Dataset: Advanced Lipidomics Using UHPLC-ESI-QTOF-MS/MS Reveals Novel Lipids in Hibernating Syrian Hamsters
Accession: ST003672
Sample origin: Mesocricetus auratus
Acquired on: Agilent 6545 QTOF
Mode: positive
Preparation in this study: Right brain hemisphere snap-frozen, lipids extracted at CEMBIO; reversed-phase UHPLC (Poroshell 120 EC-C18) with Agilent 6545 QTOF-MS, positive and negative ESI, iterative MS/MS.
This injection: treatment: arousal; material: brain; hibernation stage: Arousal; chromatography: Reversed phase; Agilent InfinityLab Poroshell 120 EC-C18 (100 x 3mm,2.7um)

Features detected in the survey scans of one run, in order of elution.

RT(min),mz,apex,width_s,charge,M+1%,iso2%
8.54,423.336,2.8e3,11,-,-,-
8.54,900.488,1.1e3,8,1,38,-
8.54,790.654,1.0e3,11,1,51,-
8.54,852.619,9.4e2,11,1,62,-
8.54,932.586,9.0e2,10,1,67,-
8.54,856.616,8.4e2,9,1,60,-
8.56,866.638,3.5e3,8,1,58,19
8.56,874.493,2.8e3,10,1,48,15
8.56,429.290,2.6e3,12,1,31,-
8.56,457.321,2.2e3,11,-,-,-
8.56,980.438,1.7e3,11,1,58,-
8.56,834.481,1.4e3,9,1,54,-
8.56,830.567,1.3e3,13,1,56,-
8.56,437.352,1.2e3,14,-,-,-
8.56,831.648,1.1e3,10,-,-,-
8.57,792.588,3.4e3,8,1,40,15
8.57,912.637,1.7e3,9,1,58,26
8.57,699.517,8.3e2,12,-,-,-
8.59,778.538,6.2e3,9,1,46,-
8.59,429.374,1.5e3,16,-,-,-
8.59,800.521,1.2e3,11,1,42,-
8.59,456.285,9.0e2,101,-,-,-
8.59,234.185,8.3e2,53,-,-,-
8.59,822.503,8.2e2,10,-,-,-
8.59,493.421,7.2e2,26,-,-,-
8.61,890.656,2.6e3,10,1,55,30
8.61,752.661,1.0e3,24,-,-,-
8.62,445.369,3.1e3,11,1,30,-
8.64,909.543,1.3e3,11,1,64,-
8.64,786.649,8.2e2,17,-,-,-
8.64,129.109,8.1e2,77,-,-,-
8.64,170.998,8.0e2,54,-,-,-
8.64,716.553,7.4e2,37,-,-,-
8.64,694.561,7.1e2,16,-,-,-
8.66,887.562,2.6e3,11,1,52,21
8.66,754.538,1.2e3,9,1,46,-
8.66,226.134,7.5e2,71,-,-,-
8.67,812.660,1.5e3,10,1,64,-
8.69,860.540,2.2e3,26,1,56,24
8.69,704.522,1.3e3,9,1,57,-
